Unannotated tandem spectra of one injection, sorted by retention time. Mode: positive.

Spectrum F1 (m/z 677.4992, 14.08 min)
677.508 999
675.519 25
675.489 18
674.503 19
661.431 25
659.490 42
623.389 18
615.512 19
607.391 19
605.375 40
592.480 21
591.480 47
590.478 75
568.317 14
567.328 21
549.315 55
529.276 15
511.259 17
495.260 21
494.248 23
493.246 45
439.209 15
437.183 21
436.283 34
435.282 132
401.260 17
383.138 27
377.265 19
348.268 22
348.245 17
320.225 14
301.256 15
277.247 21
177.163 14
128.031 30
123.116 25

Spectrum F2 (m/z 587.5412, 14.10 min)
587.547 999
559.023 40
558.014 218
475.987 62
335.258 32
311.142 38
288.932 25
247.099 25
197.065 24
181.083 26
100.076 26
95.085 27

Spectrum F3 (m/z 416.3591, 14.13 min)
416.361 156
209.077 54
205.119 65
192.112 71
191.104 254
177.090 97
176.078 48
163.074 74
152.082 150
151.075 999
150.067 144
147.105 33
130.065 40
123.064 40
122.077 62
119.084 243
111.081 34

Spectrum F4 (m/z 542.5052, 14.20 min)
542.513 55
540.545 74
526.492 63
525.504 332
524.501 999
506.499 133
506.453 54
311.294 280
284.290 161
283.262 70
273.252 75
272.259 399
271.279 300
270.278 938
259.168 58
256.258 231
253.275 81
252.265 988
251.125 59
241.272 61
240.265 113
226.256 63
201.163 68
173.125 80
135.115 67
133.102 62
110.109 54
95.077 66
80.947 60

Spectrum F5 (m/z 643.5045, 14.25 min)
641.513 999
591.348 135
365.268 124
323.253 194
322.241 75
322.163 59
321.241 278
219.169 60
133.103 71
107.084 78
97.054 59

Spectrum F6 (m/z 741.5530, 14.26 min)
741.563 999
739.540 92
679.435 33
647.442 40
640.552 34
639.540 77
591.376 66
567.319 50
435.278 41
401.269 39
307.102 39
203.180 36
123.038 39
107.083 51

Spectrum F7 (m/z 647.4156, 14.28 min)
647.423 930
645.542 90
644.541 69
593.352 94
592.371 332
591.359 999
591.263 79
558.505 45
537.288 129
536.301 260
535.298 882
535.204 80
481.248 57
481.212 90
480.236 128
479.236 360
442.251 50
441.300 130
426.153 55
425.159 59
424.163 57
423.170 71
403.234 52
387.171 66
347.159 96
291.118 47
179.105 51
161.132 55
147.114 147
139.072 52

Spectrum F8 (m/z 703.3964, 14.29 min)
701.511 24
701.432 149
700.408 31
686.381 36
685.402 117
673.390 81
672.389 474
671.388 999
655.358 34
647.380 31
646.378 60
645.370 178
631.321 78
629.341 25
627.354 27
577.522 33
577.495 29
576.512 69
575.504 169
497.226 31
484.222 27
483.225 133
481.245 59
465.223 34
441.221 38
385.255 28
360.247 25
319.270 28
313.272 27
301.255 29
277.056 29
187.147 27
134.983 25
123.114 28
109.101 28
95.083 32

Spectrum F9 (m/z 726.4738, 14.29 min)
724.501 57
723.490 39
687.440 51
686.442 246
685.445 447
683.427 108
664.467 63
664.426 52
661.438 62
649.431 144
648.425 441
647.421 999
608.393 68
606.379 61
605.365 57
599.499 61
598.488 47
597.494 62
592.358 137
591.363 348
552.314 94
551.322 46
549.308 57
537.292 42
536.308 89
535.296 273
496.264 129
495.259 61
479.215 46
439.212 48
223.098 39
193.122 42
193.080 43
189.126 40
148.995 96
111.082 41

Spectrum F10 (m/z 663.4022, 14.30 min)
609.374 48
608.364 145
607.368 319
607.279 43
553.334 46
552.332 158
552.296 81
551.320 530
549.314 70
497.269 52
496.269 171
495.264 999
495.157 23
493.253 62
440.207 108
439.203 359
437.186 42
407.269 24
383.140 130
361.141 31
329.160 22
195.099 23
191.138 22
173.133 28

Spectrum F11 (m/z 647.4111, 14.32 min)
644.532 45
594.399 26
594.357 40
593.399 28
593.355 52
592.362 413
591.360 999
591.248 23
551.320 23
537.304 117
536.300 495
535.299 995
481.242 55
480.232 182
479.232 582
442.286 39
441.292 104
424.167 30
424.105 22
423.169 176
405.275 32
385.231 24
367.103 54
348.179 31
347.172 62
347.138 39
311.075 31
291.073 43
269.195 22
189.165 63
161.131 36
161.110 29
147.114 60

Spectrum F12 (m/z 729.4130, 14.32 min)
729.424 999
727.523 34
727.451 23
687.441 30
686.426 84
685.435 179
684.430 28
683.418 39
649.425 69
648.428 270
647.424 341
647.334 22
608.354 21
601.515 23
592.354 82
591.357 108
591.288 21
536.296 67
535.301 56
479.247 30
269.101 22
195.141 41
167.138 28
149.129 30

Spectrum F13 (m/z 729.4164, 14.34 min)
729.427 999
688.438 67
687.450 68
686.431 221
685.429 451
684.428 48
683.415 121
671.523 37
663.448 34
649.428 109
648.428 290
647.423 235
593.363 35
592.362 101
591.355 153
536.298 52
535.304 117
428.242 36
265.134 50
237.115 39
195.138 53
195.086 34
171.100 54
137.064 44

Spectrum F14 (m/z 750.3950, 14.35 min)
750.405 48
712.377 59
711.379 423
711.252 39
710.387 383
709.380 999
709.292 46
661.436 33
638.478 29
595.288 40
271.113 31
137.061 38

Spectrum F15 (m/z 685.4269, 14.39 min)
685.435 999
683.530 83
683.420 33
670.492 42
669.498 113
627.540 33
575.502 124
574.475 44
573.475 65
496.275 39
423.175 32
386.337 32
305.144 32
304.270 81
263.243 36
245.165 59
239.093 37
199.148 44
169.025 32
151.094 31
135.115 57
123.117 38
123.041 37
121.102 52
113.057 36
105.069 40
95.086 44

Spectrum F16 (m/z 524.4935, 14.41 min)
282.277 169
265.272 255
264.266 999
252.270 84
239.089 42
237.118 46
208.205 42
193.078 43
132.107 50

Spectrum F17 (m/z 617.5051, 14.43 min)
617.511 683
615.544 71
615.496 69
558.013 407
547.496 72
541.012 82
540.009 999
477.990 563
475.989 328
457.993 96
455.985 157
415.967 184
413.976 181
411.981 104
396.949 68
395.958 80
393.968 446
373.966 120
353.960 115
351.961 148
351.012 71
335.238 93
331.948 187
290.930 75
289.944 147
287.950 125
248.976 91
245.932 93
243.940 108
233.192 99
204.973 80

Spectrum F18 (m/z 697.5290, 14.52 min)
697.534 999
695.523 66
694.546 45
637.537 40
594.381 29
591.369 51
575.503 54
535.300 67
479.231 37
415.241 36
336.260 31
335.248 35
189.129 31
187.153 32
181.082 41
179.103 37
151.144 29
135.084 31
89.060 29

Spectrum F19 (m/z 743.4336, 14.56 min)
743.439 999
741.591 76
741.457 93
703.410 41
702.411 117
681.421 38
527.245 41
440.205 38
247.119 39
237.099 38
223.090 37
153.052 57

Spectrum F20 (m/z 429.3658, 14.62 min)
275.196 26
247.169 23
233.152 59
229.157 21
219.172 20
219.136 78
207.128 21
205.120 159
203.104 30
201.129 26
192.109 19
191.148 19
191.106 215
189.125 33
187.110 39
179.101 20
178.091 26
177.125 36
177.090 141
175.112 42
173.133 31
173.100 36
166.093 101
165.090 999
164.110 20
164.082 153
163.112 99
162.067 20
159.117 30
149.095 123
139.072 42
137.097 37
136.089 36
135.117 24
135.082 25
121.097 21

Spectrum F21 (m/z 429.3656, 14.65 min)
401.342 15
233.150 32
219.137 72
215.144 18
206.124 29
205.121 210
204.114 24
203.106 18
201.124 27
192.113 30
191.106 141
189.125 18
188.119 16
187.111 37
179.104 18
178.094 34
177.126 32
177.091 142
175.109 45
173.130 28
172.088 15
166.094 99
165.090 999
164.083 162
163.111 110
163.077 19
159.116 27
149.095 68
145.099 20
139.074 23
137.095 44
136.086 31
135.079 56
121.098 22
121.064 20
109.100 20

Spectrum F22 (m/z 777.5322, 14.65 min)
522.315 334
521.302 999
498.310 179
497.311 642
237.110 301
207.099 240
207.010 181
205.039 188
163.076 362
145.049 192
121.098 273

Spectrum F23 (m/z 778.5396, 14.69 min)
778.546 999
521.309 810
497.310 271
355.064 134
265.141 125
258.986 129
127.038 160

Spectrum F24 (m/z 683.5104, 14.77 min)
681.508 513
663.466 52
625.515 92
622.494 67
621.487 95
608.406 59
607.385 53
573.496 49
551.312 51
496.277 65
495.296 83
403.276 63
402.267 192
401.266 999
385.273 201
341.244 57
323.256 279
322.249 65
321.240 330
321.185 50
319.262 58
303.270 86
291.156 59
283.107 48
209.076 67
187.147 87
175.142 68
163.148 49
135.116 53
133.105 49
123.119 50
121.094 62
113.058 171
95.047 62
91.052 49
83.084 77

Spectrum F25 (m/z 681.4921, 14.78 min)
623.503 39
621.483 74
607.389 44
551.335 70
549.303 22
495.259 55
440.212 22
403.270 68
402.265 224
401.265 999
399.318 26
341.250 24
331.254 24
321.242 87
303.264 27
267.114 22
253.090 22
245.224 33
219.208 27
197.115 22
172.122 22
109.099 47

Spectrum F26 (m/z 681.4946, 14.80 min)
608.386 13
580.489 11
579.471 20
495.267 27
403.271 26
402.270 209
402.227 26
401.265 999
341.241 14
215.044 11
185.040 10
126.026 10
125.018 50
113.060 21

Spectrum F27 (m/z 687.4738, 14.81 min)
685.535 93
685.436 999
685.354 99
684.521 122
575.496 43
573.487 80
437.198 71
435.207 129
433.204 75
408.753 43
407.234 73
403.272 93
373.175 102
349.188 54
347.193 69
335.168 48
333.174 89
319.263 95
303.258 57
302.251 86
301.252 183
289.109 46
273.256 54
252.093 48
237.109 47
223.065 45
208.041 49
205.161 52
189.019 44
187.001 50
161.135 49
148.121 49
137.096 50
135.113 54
123.116 44
113.059 64

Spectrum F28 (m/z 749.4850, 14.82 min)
683.520 111
682.509 419
681.508 999
621.495 56
402.271 274
401.265 611
197.068 59
189.091 46

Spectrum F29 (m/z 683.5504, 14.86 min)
683.558 920
681.514 590
681.434 40
681.380 45
623.484 33
621.488 63
607.388 37
573.498 36
403.277 77
402.268 229
401.265 999
400.252 33
197.080 34
175.137 39
125.020 61

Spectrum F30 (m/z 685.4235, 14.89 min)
683.642 310
683.553 999
682.528 550
573.498 350
402.277 924
401.272 963
181.088 318
153.088 282
97.105 293

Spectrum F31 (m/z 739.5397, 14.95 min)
739.548 999
411.176 35
377.270 111
323.129 42
253.113 45
197.076 40
135.117 52
79.052 38

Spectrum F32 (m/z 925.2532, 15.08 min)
446.120 59
445.121 99
431.084 41
430.092 145
429.086 251
373.091 97
373.033 47
372.100 91
371.099 374
361.023 143
360.026 130
359.024 407
358.064 132
357.068 173
356.069 577
355.168 44
355.073 999
341.022 50
300.064 109
299.062 381
297.076 78
286.009 106
285.012 199
281.050 116
266.997 52
239.091 45
225.041 234
224.063 88
223.062 242
147.066 49

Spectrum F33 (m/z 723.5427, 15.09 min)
723.549 999
721.540 95
721.470 23
686.427 24
685.434 348
662.423 21
647.432 22
598.494 20
597.485 26
575.494 29
552.331 26
495.302 24
495.265 52
446.295 66
445.292 321
445.210 18
439.193 25
365.159 25
362.245 19
361.270 95
239.235 21
181.082 24
179.053 19
148.997 108
99.078 19

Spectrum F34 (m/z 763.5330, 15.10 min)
761.572 310
703.521 287
697.544 346
403.277 583
402.259 226
401.263 999

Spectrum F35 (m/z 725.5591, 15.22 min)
725.567 999
723.542 97
723.474 76
687.445 61
686.436 411
685.436 863
685.375 63
665.539 41
647.429 58
598.488 59
597.495 99
575.508 58
551.335 32
495.255 45
467.242 32
445.285 36
363.287 57
360.265 34
237.110 49
148.994 114
146.098 33
123.116 40
109.100 35

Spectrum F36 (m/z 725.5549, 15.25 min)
723.540 66
723.494 79
687.421 57
686.436 503
685.437 999
685.260 35
666.555 53
665.545 103
598.487 42
587.508 37
576.501 38
567.325 39
495.263 77
437.201 41
364.288 81
363.286 288
267.121 42
196.064 35
148.997 136
123.039 37
111.079 38
81.070 46

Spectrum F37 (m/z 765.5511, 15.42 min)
705.544 316
490.291 245
404.283 253
403.290 999

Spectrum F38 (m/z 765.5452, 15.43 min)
707.570 290
706.542 328
705.541 654
699.559 175
404.273 246
403.278 999
315.062 166
230.965 210
123.035 179
121.042 189
100.109 191

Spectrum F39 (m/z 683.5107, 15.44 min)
681.560 166
629.365 113
623.511 306
404.274 133
403.279 378
402.263 331
401.268 999
337.120 136
319.177 108
209.078 120
197.081 118
181.082 159
133.102 133

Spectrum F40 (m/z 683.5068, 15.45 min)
624.499 111
623.496 340
551.321 79
403.286 486
402.273 247
401.265 999
341.257 114
335.181 82
293.127 78
237.113 85
138.060 129

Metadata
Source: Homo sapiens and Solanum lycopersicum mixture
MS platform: maXis
Preparation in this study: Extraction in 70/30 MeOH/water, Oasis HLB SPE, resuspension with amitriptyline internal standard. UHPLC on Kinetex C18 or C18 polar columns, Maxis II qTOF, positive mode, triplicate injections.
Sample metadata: extract: 70/30 methanol/water, SPE Oasis HLB; serum percent: 0; material: mixture of human serum (NIST SRM 1950), human fecal extracts and tomato seedling extract
Project: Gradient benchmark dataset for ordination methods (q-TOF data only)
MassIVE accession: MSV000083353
